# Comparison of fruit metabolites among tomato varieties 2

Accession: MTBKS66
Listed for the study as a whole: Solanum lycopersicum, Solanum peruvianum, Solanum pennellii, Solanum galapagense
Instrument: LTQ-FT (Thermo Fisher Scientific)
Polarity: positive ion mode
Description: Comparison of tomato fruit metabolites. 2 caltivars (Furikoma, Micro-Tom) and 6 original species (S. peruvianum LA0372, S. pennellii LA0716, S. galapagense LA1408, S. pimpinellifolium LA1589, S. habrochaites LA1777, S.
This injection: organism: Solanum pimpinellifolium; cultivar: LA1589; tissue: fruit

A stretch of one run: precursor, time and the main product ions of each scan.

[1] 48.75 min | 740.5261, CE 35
<mass_to_charge>599.409</mass_to_charge>
<RelativeIntensity>1000</RelativeIntensity>

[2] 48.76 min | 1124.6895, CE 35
<mass_to_charge>1106.655 1066.540 1038.640 995.623</mass_to_charge>
<RelativeIntensity>235 1000 36 56</RelativeIntensity>

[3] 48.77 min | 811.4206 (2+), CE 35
<mass_to_charge>1222.532 1166.649 1165.527 1164.529 1066.512 1065.547 995.389 793.655 788.541 737.075 736.474 728.508 727.784 722.964 681.000 680.268 666.980 666.185</mass_to_charge>
<RelativeIntensity>86 56 161 68 64 47 35 128 209 1000 202 34 35 150 86 453 45 116</RelativeIntensity>

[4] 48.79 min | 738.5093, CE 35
<mass_to_charge>597.464</mass_to_charge>
<RelativeIntensity>1000</RelativeIntensity>

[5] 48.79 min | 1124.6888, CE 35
<mass_to_charge>1106.647 1105.784 1096.694 1067.712 1066.600 1065.658 1038.609 995.608</mass_to_charge>
<RelativeIntensity>241 76 33 40 1000 315 41 74</RelativeIntensity>

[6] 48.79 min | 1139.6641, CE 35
<mass_to_charge>1121.591 1081.565 1010.661</mass_to_charge>
<RelativeIntensity>373 1000 36</RelativeIntensity>

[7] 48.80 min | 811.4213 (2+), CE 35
<mass_to_charge>1222.559 1166.546 1165.515 1164.515 1066.484 1065.556 994.566 794.071 793.272 788.536 737.481 736.769 727.838 723.009 680.420 667.072 666.180 308.261</mass_to_charge>
<RelativeIntensity>110 51 222 98 59 60 40 80 67 274 386 1000 44 169 709 42 134 39</RelativeIntensity>

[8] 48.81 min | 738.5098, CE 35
<mass_to_charge>597.398</mass_to_charge>
<RelativeIntensity>1000</RelativeIntensity>

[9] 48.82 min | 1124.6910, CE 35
<mass_to_charge>1106.543 1096.582 1067.616 1066.610 1065.749 1038.542 995.536</mass_to_charge>
<RelativeIntensity>274 46 39 1000 132 43 73</RelativeIntensity>

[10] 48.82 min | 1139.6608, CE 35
<mass_to_charge>1121.557 1081.505 1010.524</mass_to_charge>
<RelativeIntensity>398 1000 36</RelativeIntensity>

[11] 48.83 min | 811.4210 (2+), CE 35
<mass_to_charge>1222.557 1166.563 1165.542 1164.485 1066.513 1065.484 995.489 793.699 788.535 737.560 736.796 727.861 723.557 722.904 680.488 679.769 666.547 308.242</mass_to_charge>
<RelativeIntensity>94 70 241 86 78 40 47 109 203 392 1000 51 49 147 542 79 140 40</RelativeIntensity>

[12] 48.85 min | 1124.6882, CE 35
<mass_to_charge>1106.649 1105.749 1096.662 1067.623 1066.641 1065.733 1038.591 995.579</mass_to_charge>
<RelativeIntensity>281 90 42 32 1000 489 31 81</RelativeIntensity>

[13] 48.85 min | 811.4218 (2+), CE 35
<mass_to_charge>1222.513 1166.425 1165.519 1164.493 1066.600 1065.455 995.486 794.049 793.369 788.512 737.474 736.795 728.416 723.603 722.816 680.387 666.255</mass_to_charge>
<RelativeIntensity>88 62 148 62 66 32 34 83 55 252 365 1000 40 38 138 558 146</RelativeIntensity>

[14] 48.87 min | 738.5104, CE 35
<mass_to_charge>597.435</mass_to_charge>
<RelativeIntensity>1000</RelativeIntensity>

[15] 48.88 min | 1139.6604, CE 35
<mass_to_charge>1121.547 1081.526 1010.526</mass_to_charge>
<RelativeIntensity>334 1000 36</RelativeIntensity>

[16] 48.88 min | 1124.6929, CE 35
<mass_to_charge>1106.645 1105.640 1096.691 1067.688 1066.615 1065.640 1038.622 995.626 994.543</mass_to_charge>
<RelativeIntensity>249 106 34 32 1000 510 36 71 43</RelativeIntensity>

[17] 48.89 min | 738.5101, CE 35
<mass_to_charge>597.454</mass_to_charge>
<RelativeIntensity>1000</RelativeIntensity>

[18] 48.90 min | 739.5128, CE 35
<mass_to_charge>598.428 597.571</mass_to_charge>
<RelativeIntensity>1000 128</RelativeIntensity>

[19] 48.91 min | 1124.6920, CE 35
<mass_to_charge>1106.568 1067.572 1066.498 1038.599 995.570</mass_to_charge>
<RelativeIntensity>258 40 1000 40 67</RelativeIntensity>

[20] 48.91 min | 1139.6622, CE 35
<mass_to_charge>1121.602 1111.579 1081.542 1010.651</mass_to_charge>
<RelativeIntensity>377 31 1000 45</RelativeIntensity>

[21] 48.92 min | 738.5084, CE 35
<mass_to_charge>597.398</mass_to_charge>
<RelativeIntensity>1000</RelativeIntensity>

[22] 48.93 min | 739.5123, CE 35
<mass_to_charge>598.420 597.576</mass_to_charge>
<RelativeIntensity>1000 198</RelativeIntensity>

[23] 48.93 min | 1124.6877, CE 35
<mass_to_charge>1106.585 1105.593 1096.703 1066.600 1065.620 1038.678 995.607 994.571</mass_to_charge>
<RelativeIntensity>235 176 35 1000 803 36 65 63</RelativeIntensity>

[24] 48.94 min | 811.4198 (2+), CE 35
<mass_to_charge>1222.556 1166.488 1165.499 1164.433 1066.479 1065.404 794.438 793.684 789.428 788.473 737.468 736.779 728.440 727.690 722.927 680.889 680.271 666.268</mass_to_charge>
<RelativeIntensity>79 57 164 61 73 36 31 73 34 258 384 1000 52 36 154 121 503 143</RelativeIntensity>

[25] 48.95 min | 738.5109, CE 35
<mass_to_charge>597.416</mass_to_charge>
<RelativeIntensity>1000</RelativeIntensity>

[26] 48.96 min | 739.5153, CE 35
<mass_to_charge>598.389 597.398</mass_to_charge>
<RelativeIntensity>1000 289</RelativeIntensity>

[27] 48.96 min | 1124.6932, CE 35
<mass_to_charge>1106.649 1067.607 1066.667 1065.973 1038.699 995.736</mass_to_charge>
<RelativeIntensity>312 44 1000 333 46 63</RelativeIntensity>

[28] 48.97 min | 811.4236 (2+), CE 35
<mass_to_charge>1223.539 1222.514 1166.486 1165.520 1164.694 1066.471 1065.430 995.332 793.644 788.530 737.508 736.770 728.297 723.487 722.789 680.960 680.255 666.187</mass_to_charge>
<RelativeIntensity>37 74 54 164 118 72 43 44 114 236 331 1000 42 60 94 152 507 138</RelativeIntensity>

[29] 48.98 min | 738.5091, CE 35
<mass_to_charge>597.454</mass_to_charge>
<RelativeIntensity>1000</RelativeIntensity>

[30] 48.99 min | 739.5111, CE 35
<mass_to_charge>598.410 597.415</mass_to_charge>
<RelativeIntensity>1000 403</RelativeIntensity>

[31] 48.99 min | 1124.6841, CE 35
<mass_to_charge>1106.676 1105.731 1096.681 1067.586 1066.606 1065.593 1038.726 995.581 994.500</mass_to_charge>
<RelativeIntensity>244 107 33 32 1000 372 39 53 32</RelativeIntensity>

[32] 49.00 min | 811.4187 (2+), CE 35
<mass_to_charge>1222.504 1166.474 1165.537 1164.564 1066.452 1065.564 995.501 794.043 793.400 788.534 737.492 736.769 728.156 722.822 680.465 679.783 667.068 666.221</mass_to_charge>
<RelativeIntensity>92 68 202 95 82 44 39 75 52 262 309 1000 69 156 566 109 49 134</RelativeIntensity>

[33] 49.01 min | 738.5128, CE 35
<mass_to_charge>597.498</mass_to_charge>
<RelativeIntensity>1000</RelativeIntensity>

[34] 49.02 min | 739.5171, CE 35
<mass_to_charge>598.424 597.667</mass_to_charge>
<RelativeIntensity>1000 151</RelativeIntensity>

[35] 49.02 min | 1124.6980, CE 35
<mass_to_charge>1106.577 1096.679 1067.549 1066.615 1065.959 1038.549 995.569</mass_to_charge>
<RelativeIntensity>273 38 42 1000 241 41 69</RelativeIntensity>

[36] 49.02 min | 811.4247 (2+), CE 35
<mass_to_charge>1222.503 1166.528 1165.510 1164.490 1066.452 802.023 793.573 788.492 737.975 736.963 723.561 722.874 680.936 680.204 667.041 666.210</mass_to_charge>
<RelativeIntensity>65 57 150 58 59 35 85 188 53 1000 46 112 151 350 30 113</RelativeIntensity>

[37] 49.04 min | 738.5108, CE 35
<mass_to_charge>597.396</mass_to_charge>
<RelativeIntensity>1000</RelativeIntensity>

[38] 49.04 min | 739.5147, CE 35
<mass_to_charge>598.382 597.416</mass_to_charge>
<RelativeIntensity>1000 274</RelativeIntensity>

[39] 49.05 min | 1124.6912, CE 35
<mass_to_charge>1106.615 1105.841 1096.485 1067.681 1066.647 1065.831 1038.606 995.616</mass_to_charge>
<RelativeIntensity>274 45 50 34 1000 243 39 57</RelativeIntensity>

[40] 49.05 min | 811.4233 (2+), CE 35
<mass_to_charge>1222.627 1221.611 1166.568 1165.613 1164.719 1066.475 1065.379 995.594 802.180 793.683 788.598 737.508 736.799 723.036 680.988 680.290 666.868 666.255</mass_to_charge>
<RelativeIntensity>88 55 46 152 101 70 52 41 47 143 225 372 1000 181 171 438 39 114</RelativeIntensity>

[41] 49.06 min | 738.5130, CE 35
<mass_to_charge>597.442</mass_to_charge>
<RelativeIntensity>1000</RelativeIntensity>

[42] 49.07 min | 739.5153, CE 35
<mass_to_charge>598.460 597.629</mass_to_charge>
<RelativeIntensity>1000 348</RelativeIntensity>

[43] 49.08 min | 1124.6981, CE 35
<mass_to_charge>1106.588 1105.624 1096.638 1095.569 1066.658 1065.787 1038.643 1037.631 995.601 994.630</mass_to_charge>
<RelativeIntensity>268 175 37 32 914 1000 37 31 72 61</RelativeIntensity>

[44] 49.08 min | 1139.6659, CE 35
<mass_to_charge>1121.554 1111.632 1082.641 1081.559 1053.667 1010.412</mass_to_charge>
<RelativeIntensity>367 30 43 1000 33 42</RelativeIntensity>

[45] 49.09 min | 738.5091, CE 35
<mass_to_charge>597.430</mass_to_charge>
<RelativeIntensity>1000</RelativeIntensity>

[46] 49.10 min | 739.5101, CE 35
<mass_to_charge>598.450 597.599</mass_to_charge>
<RelativeIntensity>1000 377</RelativeIntensity>

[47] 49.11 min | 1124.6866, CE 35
<mass_to_charge>1106.649 1105.712 1096.701 1067.587 1066.611 1065.557 1038.610 995.592</mass_to_charge>
<RelativeIntensity>245 57 38 38 1000 210 42 63</RelativeIntensity>

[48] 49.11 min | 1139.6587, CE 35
<mass_to_charge>1121.591 1082.599 1081.570 1010.484</mass_to_charge>
<RelativeIntensity>372 32 1000 39</RelativeIntensity>

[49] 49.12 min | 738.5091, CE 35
<mass_to_charge>597.445</mass_to_charge>
<RelativeIntensity>1000</RelativeIntensity>

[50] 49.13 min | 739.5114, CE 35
<mass_to_charge>598.552 597.653</mass_to_charge>
<RelativeIntensity>1000 291</RelativeIntensity>

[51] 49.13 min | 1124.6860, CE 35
<mass_to_charge>1106.668 1105.931 1066.626 1065.766 1038.647 995.631</mass_to_charge>
<RelativeIntensity>239 36 1000 168 32 66</RelativeIntensity>

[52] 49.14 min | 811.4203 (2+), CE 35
<mass_to_charge>1222.482 1166.564 1165.541 1164.489 1066.588 1065.615 801.917 793.589 788.452 737.456 736.769 728.183 723.602 722.802 681.081 680.260 666.944 666.215</mass_to_charge>
<RelativeIntensity>94 65 224 104 73 79 48 94 231 343 1000 66 47 97 111 577 55 150</RelativeIntensity>

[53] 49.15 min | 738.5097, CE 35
<mass_to_charge>597.366</mass_to_charge>
<RelativeIntensity>1000</RelativeIntensity>

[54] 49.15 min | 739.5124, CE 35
<mass_to_charge>598.458 597.790</mass_to_charge>
<RelativeIntensity>1000 184</RelativeIntensity>

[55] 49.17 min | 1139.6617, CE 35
<mass_to_charge>1121.562 1081.524 1053.648</mass_to_charge>
<RelativeIntensity>369 1000 31</RelativeIntensity>

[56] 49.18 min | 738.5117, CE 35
<mass_to_charge>597.400</mass_to_charge>
<RelativeIntensity>1000</RelativeIntensity>

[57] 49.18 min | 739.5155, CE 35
<mass_to_charge>598.446 597.741</mass_to_charge>
<RelativeIntensity>1000 244</RelativeIntensity>

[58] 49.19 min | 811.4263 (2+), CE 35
<mass_to_charge>1223.511 1222.503 1166.493 1165.506 1164.578 1066.490 1065.336 995.568 994.495 793.676 788.533 737.153 736.538 728.178 722.957 681.025 680.267 666.194</mass_to_charge>
<RelativeIntensity>37 99 72 183 92 72 41 39 33 133 198 1000 355 55 194 169 555 132</RelativeIntensity>

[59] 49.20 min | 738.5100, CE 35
<mass_to_charge>597.390</mass_to_charge>
<RelativeIntensity>1000</RelativeIntensity>

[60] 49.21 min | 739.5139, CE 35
<mass_to_charge>598.458 597.684</mass_to_charge>
<RelativeIntensity>1000 250</RelativeIntensity>

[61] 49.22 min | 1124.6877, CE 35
<mass_to_charge>1106.627 1105.777 1096.674 1067.603 1066.572 1065.549 1038.634 995.593</mass_to_charge>
<RelativeIntensity>224 112 32 31 1000 354 36 67</RelativeIntensity>

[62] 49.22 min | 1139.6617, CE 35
<mass_to_charge>1121.604 1082.668 1081.519 1010.546</mass_to_charge>
<RelativeIntensity>372 38 1000 45</RelativeIntensity>

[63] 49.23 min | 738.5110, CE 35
<mass_to_charge>597.400</mass_to_charge>
<RelativeIntensity>1000</RelativeIntensity>

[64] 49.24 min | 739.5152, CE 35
<mass_to_charge>598.480 597.619</mass_to_charge>
<RelativeIntensity>1000 256</RelativeIntensity>

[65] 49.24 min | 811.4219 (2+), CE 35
<mass_to_charge>1222.559 1166.510 1165.556 1164.558 1066.428 1065.473 802.116 794.194 793.531 788.550 737.555 736.838 728.604 722.920 680.977 680.282 666.547 665.725</mass_to_charge>
<RelativeIntensity>60 57 167 70 53 52 31 35 60 214 233 1000 31 147 159 453 113 44</RelativeIntensity>

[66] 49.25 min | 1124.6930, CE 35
<mass_to_charge>1106.599 1096.588 1067.587 1066.562 1038.595 995.598</mass_to_charge>
<RelativeIntensity>258 34 36 1000 41 46</RelativeIntensity>

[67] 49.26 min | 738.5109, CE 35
<mass_to_charge>597.390</mass_to_charge>
<RelativeIntensity>1000</RelativeIntensity>

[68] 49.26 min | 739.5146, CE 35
<mass_to_charge>598.434 597.492</mass_to_charge>
<RelativeIntensity>1000 461</RelativeIntensity>

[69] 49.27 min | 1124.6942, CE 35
<mass_to_charge>1106.635 1096.548 1067.719 1066.501 1038.712 995.541</mass_to_charge>
<RelativeIntensity>215 40 39 1000 36 74</RelativeIntensity>

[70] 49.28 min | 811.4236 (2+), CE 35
<mass_to_charge>1222.475 1166.598 1165.529 1164.578 1066.580 1065.419 802.126 793.978 793.313 788.491 737.445 736.764 723.506 722.790 680.924 680.207 666.838 666.224</mass_to_charge>
<RelativeIntensity>75 44 173 58 61 47 36 68 51 172 350 1000 38 99 180 387 45 108</RelativeIntensity>

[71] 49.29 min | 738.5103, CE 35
<mass_to_charge>597.420</mass_to_charge>
<RelativeIntensity>1000</RelativeIntensity>

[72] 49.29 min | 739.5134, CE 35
<mass_to_charge>598.464 597.673</mass_to_charge>
<RelativeIntensity>1000 224</RelativeIntensity>

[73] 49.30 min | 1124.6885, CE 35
<mass_to_charge>1106.641 1105.757 1096.698 1067.580 1066.578 1065.564 1038.685 995.632 994.560</mass_to_charge>
<RelativeIntensity>232 100 34 36 1000 332 32 70 34</RelativeIntensity>

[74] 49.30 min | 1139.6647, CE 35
<mass_to_charge>1121.561 1081.532 1010.621</mass_to_charge>
<RelativeIntensity>359 1000 36</RelativeIntensity>
